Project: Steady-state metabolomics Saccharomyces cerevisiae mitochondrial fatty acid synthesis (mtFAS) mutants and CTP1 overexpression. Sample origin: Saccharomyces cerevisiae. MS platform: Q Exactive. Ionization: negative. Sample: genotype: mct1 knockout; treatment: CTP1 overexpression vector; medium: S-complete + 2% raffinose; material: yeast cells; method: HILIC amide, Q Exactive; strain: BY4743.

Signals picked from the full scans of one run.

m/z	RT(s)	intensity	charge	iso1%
176.094	278	1.7e6	-	-
293.127	278	1.6e6	-	-
217.084	278	1.5e6	-	-
256.095	278	1.4e6	-	-
292.132	278	1.3e6	-	-
263.105	278	1.2e6	-	-
203.094	278	2.9e6	-	-
276.100	278	1.9e6	-	-
253.121	278	1.7e6	-	-
134.047	280	1.4e6	-	-
134.047	281	1.4e6	-	-
82.041	282	5.6e6	-	-
107.038	282	4.8e6	-	-
121.028	282	2.4e6	-	-
277.119	282	8.0e6	1	18
254.116	282	6.8e6	-	-
287.140	282	6.3e6	-	-
351.147	282	4.8e6	-	-
281.089	282	4.8e6	-	-
153.869	282	4.6e6	-	-
190.037	282	3.3e6	-	-
155.866	282	3.0e6	-	-
239.040	282	2.8e6	-	-
307.121	282	2.4e6	-	-
124.992	282	2.2e6	-	-
132.868	282	2.2e6	-	-
307.013	282	2.1e6	-	-
135.971	282	2.1e6	-	-
323.054	282	2.0e6	-	-
197.072	282	1.9e6	-	-
423.002	282	1.8e6	-	-
321.123	282	1.8e6	-	-
144.046	282	1.7e6	-	-
243.171	282	1.7e6	-	-
344.139	282	1.5e6	-	-
243.135	282	1.3e6	-	-
316.130	282	1.3e6	-	-
183.042	282	1.3e6	-	-
195.811	282	1.3e6	-	-
169.834	282	1.3e6	-	-
